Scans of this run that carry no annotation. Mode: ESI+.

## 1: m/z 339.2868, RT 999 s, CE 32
131.000 37
143.000 24
145.017 15
153.021 16
157.016 18
167.037 21
170.996 41
174.990 58
181.052 22
185.012 63
189.006 100
199.027 44
202.874 14
203.021 51
213.043 19
217.037 15
337.168 22
339.287 63

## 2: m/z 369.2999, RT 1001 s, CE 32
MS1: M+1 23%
57.034 15
57.070 100
67.054 18
69.070 22
71.086 88
81.070 44
83.086 30
85.101 60
95.086 76
97.101 32
109.101 49
111.117 16
123.117 23
135.117 20
147.117 25
161.133 24
337.183 33
355.198 13

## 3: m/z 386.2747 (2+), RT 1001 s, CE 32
57.070 45
71.086 43
81.070 22
85.101 29
95.086 36
97.101 18
109.101 21
146.974 16
164.984 44
239.022 18
337.183 16
339.198 39
341.305 33
357.208 45
413.235 22
430.250 18
431.246 100
487.271 21

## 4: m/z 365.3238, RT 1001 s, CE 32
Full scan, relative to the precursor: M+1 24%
63.042 1
81.052 2
99.063 9
202.875 1
218.868 1
291.286 1
336.933 2
347.315 1
365.324 100

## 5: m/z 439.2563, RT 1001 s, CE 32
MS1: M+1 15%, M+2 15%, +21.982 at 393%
80.948 100
381.295 4

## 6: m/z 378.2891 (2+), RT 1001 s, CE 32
57.070 11
71.086 10
81.070 3
85.101 7
95.085 6
109.102 3
112.028 25
131.002 18
149.012 8
223.049 13
245.159 38
245.660 6
323.225 20
341.233 25
343.311 6
350.158 6
378.287 100
415.273 11

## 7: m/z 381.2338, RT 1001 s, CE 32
381.297 100

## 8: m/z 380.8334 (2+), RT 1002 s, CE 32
79.735 49
95.317 100
200.579 50
302.813 79

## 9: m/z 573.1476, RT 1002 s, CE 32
95.086 25
206.870 19
264.270 55
302.770 34
302.836 21
503.460 21
573.146 100

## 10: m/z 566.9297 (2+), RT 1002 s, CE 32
81.070 21
85.101 21
95.086 38
97.101 16
109.102 23
241.023 19
254.144 17
267.268 30
341.304 100
342.197 28
387.276 42
387.778 20
415.233 25
416.236 24
433.245 45
434.244 35
489.275 16
507.282 31

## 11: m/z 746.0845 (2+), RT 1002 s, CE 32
109.101 15
123.117 10
241.021 16
254.145 13
267.269 29
341.304 100
342.198 21
342.307 15
387.275 95
387.774 50
388.276 20
415.237 20
416.236 18
433.244 37
434.245 24
489.273 15
507.283 30
508.278 13

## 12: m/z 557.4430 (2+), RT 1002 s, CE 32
95.086 2
112.028 9
131.002 8
223.050 6
245.158 16
245.659 3
323.225 12
341.231 9
378.289 100
378.790 30
415.274 6

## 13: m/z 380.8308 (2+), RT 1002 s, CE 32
95.316 100
95.332 62

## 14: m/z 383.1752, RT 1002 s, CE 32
67.046 65
78.941 64
302.799 100

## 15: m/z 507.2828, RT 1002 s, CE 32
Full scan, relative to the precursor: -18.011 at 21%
148.976 12
158.995 8
166.985 29
173.011 10
174.991 10
181.053 7
189.005 11
205.002 8
223.011 9
233.033 10
237.117 8
247.050 7
341.201 9
341.306 29
359.211 9
415.233 24
433.246 100
489.274 24

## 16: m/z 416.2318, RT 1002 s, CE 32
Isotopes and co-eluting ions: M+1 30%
149.973 40
155.962 11
167.983 11
168.033 9
171.994 14
186.009 15
190.003 20
200.025 11
204.020 12
338.165 14
340.181 13
342.197 68
360.207 100
368.212 22
374.223 15
378.217 35
386.222 17
416.232 27

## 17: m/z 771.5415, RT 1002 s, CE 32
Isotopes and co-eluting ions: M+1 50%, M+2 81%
57.070 5
71.086 5
146.974 19
164.984 11
335.166 17
337.182 26
339.198 64
341.305 69
355.196 6
357.209 100
365.216 5
371.226 11
375.219 14
413.235 58
431.246 34
623.473 4
679.499 10
697.506 5

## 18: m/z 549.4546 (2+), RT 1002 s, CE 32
80.948 7
81.070 6
83.086 7
85.102 9
95.086 14
104.040 6
109.102 6
207.071 15
237.171 29
237.674 7
329.249 6
341.305 14
361.281 6
364.290 10
370.301 100
370.801 38
399.297 56
400.296 12

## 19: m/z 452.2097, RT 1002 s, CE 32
57.070 2
149.972 3
166.984 3
167.983 16
184.950 31
185.949 100
185.979 2
186.948 3
203.959 4
341.306 7
342.311 3
416.238 2
452.210 2

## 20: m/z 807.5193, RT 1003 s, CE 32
81.070 4
93.069 4
95.087 3
97.102 3
146.976 3
164.985 7
181.953 8
182.951 100
184.073 7
339.201 5
341.304 22
357.209 7
387.287 10
388.297 3
413.230 4
421.315 3
448.218 5
449.212 27

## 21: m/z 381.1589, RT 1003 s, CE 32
82.518 75
125.576 85
167.867 72
302.785 100

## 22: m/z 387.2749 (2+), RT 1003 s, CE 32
57.070 80
71.086 72
81.070 38
83.086 32
85.101 61
95.086 68
97.101 27
109.101 33
166.986 28
208.994 25
241.024 55
254.146 25
341.305 55
342.196 38
415.233 33
433.247 100
434.243 48
490.274 33

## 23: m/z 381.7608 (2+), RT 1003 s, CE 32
113.360 100
172.323 79
190.241 73
532.556 67
555.214 70
557.715 72
618.566 80

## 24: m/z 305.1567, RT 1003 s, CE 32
51.940 5
67.935 8
84.937 3
102.948 2
201.865 10
202.873 25
203.879 7
216.891 4
217.860 3
218.868 28
219.875 11
220.884 36
221.885 4
230.868 2
234.899 6
242.907 4
290.963 9
305.158 100

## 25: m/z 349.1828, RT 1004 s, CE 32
80.947 1
128.984 1
139.015 3
196.972 1
200.879 3
216.872 3
218.889 2
272.981 10
302.945 3
320.954 3
349.183 100

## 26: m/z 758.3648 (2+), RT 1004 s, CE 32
149.045 28
167.056 18
184.073 48
225.042 21
239.096 22
281.051 19
299.062 100
300.063 18
355.069 21
359.029 36
415.034 20
429.090 22
439.915 26
503.108 18
596.898 24
598.890 62
599.892 27
917.844 13

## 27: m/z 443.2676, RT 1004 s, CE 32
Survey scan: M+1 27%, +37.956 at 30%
80.948 35
112.876 8
154.914 9
323.223 59
341.238 100
355.249 11

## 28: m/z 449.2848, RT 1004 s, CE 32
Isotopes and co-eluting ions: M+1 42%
80.948 15
82.945 10
90.977 12
98.963 5
109.102 6
113.928 8
155.012 9
164.984 7
182.951 100
294.709 5
341.304 13
354.220 5
361.202 8
363.862 5
381.300 11

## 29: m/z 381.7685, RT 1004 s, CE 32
63.018 100
65.409 78
108.349 83
166.486 93
217.203 90

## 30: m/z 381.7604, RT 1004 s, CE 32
109.881 82
116.042 100
185.491 75

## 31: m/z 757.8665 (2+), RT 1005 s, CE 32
149.044 25
184.074 40
225.043 19
239.096 24
281.051 20
299.062 100
355.070 23
359.029 40
415.034 19
429.089 25
439.916 31
503.110 27
596.897 25
598.891 74
599.896 23
612.902 28
757.861 52
916.845 22

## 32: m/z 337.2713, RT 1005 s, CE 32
67.935 18
80.948 16
201.866 22
202.874 63
203.878 19
208.884 18
218.868 100
219.872 21
220.883 75
230.867 16
234.900 16
242.904 13
258.863 19
290.965 59
308.902 22
308.978 64
335.165 14
337.268 96

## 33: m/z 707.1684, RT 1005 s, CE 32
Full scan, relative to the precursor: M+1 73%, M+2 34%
80.948 4
373.810 2
688.327 3
707.169 100

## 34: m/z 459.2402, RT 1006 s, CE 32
80.948 31
89.059 16
146.975 26
148.989 14
164.985 52
174.968 17
192.979 99
237.079 30
337.178 24
339.202 51
341.305 100
355.207 15
357.210 88
413.238 25

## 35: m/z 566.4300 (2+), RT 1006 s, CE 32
80.948 100
82.945 79
201.316 56
299.093 49
302.799 98
353.531 48

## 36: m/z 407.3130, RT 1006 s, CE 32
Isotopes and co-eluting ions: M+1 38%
80.948 3
407.314 100

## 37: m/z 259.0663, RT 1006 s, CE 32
67.935 4
80.948 11
82.945 7
167.020 8
170.117 4
183.015 4
185.030 30
197.029 16
201.024 10
201.867 6
213.025 6
215.040 100
218.867 12
219.876 13
227.049 11
231.039 4
245.051 100
245.108 4

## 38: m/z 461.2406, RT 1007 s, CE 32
80.948 33
134.959 21
148.974 19
150.990 38
166.984 49
173.011 15
189.006 12
194.979 100
233.032 17
341.213 15
341.306 72
391.765 11
415.236 28

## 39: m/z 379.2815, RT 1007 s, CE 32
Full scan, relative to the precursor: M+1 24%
315.162 7
333.179 12
347.165 16
379.284 100

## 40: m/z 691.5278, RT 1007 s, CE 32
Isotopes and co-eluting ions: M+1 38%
80.948 7
398.836 5
691.538 100

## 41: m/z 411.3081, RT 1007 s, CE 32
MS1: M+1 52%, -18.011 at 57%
57.069 22
80.948 100
82.945 28

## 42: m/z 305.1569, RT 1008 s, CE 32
51.940 5
67.935 8
84.937 2
200.859 2
201.866 9
202.873 21
203.880 8
216.892 3
218.868 27
219.875 9
220.884 32
221.885 4
230.869 3
234.899 6
242.906 5
277.854 3
290.962 9
305.158 100

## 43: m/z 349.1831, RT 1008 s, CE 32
80.948 2
139.016 3
200.879 2
216.873 2
272.982 8
302.947 2
320.952 3
349.182 100

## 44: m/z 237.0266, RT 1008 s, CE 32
71.049 8
73.047 16
82.944 8
91.056 6
93.935 5
94.943 4
106.943 17
107.052 12
108.960 37
150.990 5
177.006 5
191.020 7
207.030 6
207.067 21
209.032 5
222.954 5
223.064 100
225.078 7

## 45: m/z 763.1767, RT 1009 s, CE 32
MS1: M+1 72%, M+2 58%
80.948 20
184.074 76
285.005 16
439.925 15
441.915 15
763.176 100

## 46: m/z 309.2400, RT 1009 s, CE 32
55.934 11
72.937 39
84.937 11
190.872 37
191.878 16
206.868 25
207.873 16
208.884 100
209.887 12
221.151 11
224.877 19
226.892 10
236.878 11
262.892 20
264.910 12
276.949 9
280.849 15
294.957 33

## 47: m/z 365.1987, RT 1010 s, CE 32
80.948 16
170.996 15
174.990 19
185.012 14
189.006 31
199.027 10
202.873 31
203.021 10
211.026 11
213.045 9
218.868 61
220.882 23
225.044 10
318.920 20
336.931 100
337.932 10
363.181 14
365.198 75

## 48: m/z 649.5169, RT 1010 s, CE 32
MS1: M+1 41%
80.948 5
162.133 2
262.199 2
302.775 3
649.520 100

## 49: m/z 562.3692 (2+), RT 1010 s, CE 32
80.948 9
562.369 100
1101.748 12
1102.754 7

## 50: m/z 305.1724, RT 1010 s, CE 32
51.940 14
67.935 21
84.937 7
201.865 26
202.873 67
203.881 19
216.892 9
218.868 76
219.875 27
220.884 100
221.883 9
230.869 8
232.884 7
234.899 14
242.904 12
276.853 7
277.852 8
290.962 26

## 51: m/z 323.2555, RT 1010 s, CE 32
72.937 27
84.938 19
102.948 12
144.996 9
190.874 46
191.879 14
206.868 28
207.875 10
208.884 100
209.888 13
218.867 16
220.885 16
224.878 17
234.864 9
236.878 9
248.875 12
290.922 16
308.936 75

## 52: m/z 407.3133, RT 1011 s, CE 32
80.948 100
171.802 62
355.068 60

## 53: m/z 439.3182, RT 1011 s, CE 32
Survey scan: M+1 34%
80.948 2
132.041 1
184.073 1
249.869 1
439.320 100

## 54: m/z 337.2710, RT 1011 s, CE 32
67.935 19
80.948 19
201.867 12
202.873 72
203.879 14
216.887 18
218.867 100
219.874 18
220.884 77
230.868 14
234.899 13
242.906 18
258.863 18
272.952 13
290.965 60
308.904 16
308.978 57
337.267 88

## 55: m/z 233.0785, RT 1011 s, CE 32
80.949 33
104.964 31
106.958 100
107.086 27
124.970 70
144.075 36
144.101 33
157.017 25
173.013 23
175.028 29
189.008 22
201.011 33
201.080 22
219.025 47

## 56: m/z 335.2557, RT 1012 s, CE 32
80.947 30
82.945 10
91.054 18
185.997 10
200.877 15
216.873 14
303.138 47
320.925 15
335.257 100

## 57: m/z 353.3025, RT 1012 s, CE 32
66.087 17
80.948 100
82.945 36
204.871 31
213.172 20
220.874 22
222.884 27
266.987 26
271.154 16
306.947 29
324.957 39

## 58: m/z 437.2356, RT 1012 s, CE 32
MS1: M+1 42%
57.054 2
57.070 3
71.086 4
80.948 3
93.107 2
149.023 5
184.073 6
437.232 100

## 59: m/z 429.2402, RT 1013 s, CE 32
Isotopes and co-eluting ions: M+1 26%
80.948 58
82.945 21
85.871 17
155.031 40
173.043 99
284.770 21
285.170 29
302.774 24
359.031 34
397.290 100

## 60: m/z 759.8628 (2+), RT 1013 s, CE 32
184.074 100
303.804 5
405.875 11
435.920 10
437.918 6
439.916 30
440.917 6
453.923 8
584.894 7
596.894 7
598.891 87
599.893 29
600.879 10
612.886 6
757.869 19
759.871 6
920.824 8
921.832 5

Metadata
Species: Homo sapiens
Instrument: Thermo Q Exactive HF-X Orbitrap
Preparation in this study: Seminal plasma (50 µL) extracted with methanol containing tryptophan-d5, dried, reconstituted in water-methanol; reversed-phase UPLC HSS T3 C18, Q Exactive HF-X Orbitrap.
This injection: birth outcome: Not-live birth; clinical group: normal semen quality; material: seminal plasma; seminal quality: NSQ
Title: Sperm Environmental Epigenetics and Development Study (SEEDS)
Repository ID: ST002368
